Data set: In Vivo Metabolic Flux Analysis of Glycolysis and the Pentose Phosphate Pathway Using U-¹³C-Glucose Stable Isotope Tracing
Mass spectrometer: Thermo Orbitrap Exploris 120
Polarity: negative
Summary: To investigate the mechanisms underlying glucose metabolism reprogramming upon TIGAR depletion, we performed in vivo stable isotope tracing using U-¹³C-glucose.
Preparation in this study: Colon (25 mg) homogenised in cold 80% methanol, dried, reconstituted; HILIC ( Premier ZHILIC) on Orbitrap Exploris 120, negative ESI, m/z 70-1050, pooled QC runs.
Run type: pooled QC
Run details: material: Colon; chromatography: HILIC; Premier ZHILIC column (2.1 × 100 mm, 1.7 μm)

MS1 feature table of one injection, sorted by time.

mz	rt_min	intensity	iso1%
901.0323	5.85	8.5e4	-
965.0618	5.85	7.8e4	-
970.5494	5.85	7.5e4	-
717.9631	5.85	7.4e4	73
824.0465	5.85	7.0e4	-
619.9849	5.85	6.4e4	-
463.0633	5.85	6.4e4	-
683.0269	5.85	6.1e4	-
878.5199	5.85	5.8e4	-
922.0196	5.85	5.1e4	-
400.9900	5.85	4.8e4	-
840.0184	5.85	4.6e4	-
620.9855	5.85	4.6e4	-
1043.0429	5.85	4.4e4	-
949.0303	5.85	4.0e4	-
699.0003	5.85	3.9e4	-
867.0853	5.85	3.8e4	-
460.0063	5.85	3.3e4	-
964.3248	5.85	3.2e4	37
416.9637	5.85	3.1e4	-
477.9691	5.86	2.9e5	-
665.2138	5.86	1.9e5	28
575.9458	5.86	1.4e5	-
576.9440	5.86	1.1e5	50
814.9413	5.86	9.8e4	-
902.0247	5.86	8.8e4	55
467.0904	5.86	5.6e4	-
915.9008	5.86	4.5e4	-
1013.8762	5.86	4.1e4	-
796.9763	5.86	3.6e4	-
862.5543	5.86	3.6e4	-
655.9589	5.86	3.6e4	-
542.0075	5.86	3.6e4	-
761.0057	5.86	3.5e4	-
774.8811	5.86	3.3e4	-
503.1614	5.86	3.3e4	-
923.2981	5.86	3.3e4	-
418.9119	5.86	3.1e4	-
557.9810	5.86	3.0e4	-
868.1092	5.86	1.4e5	-
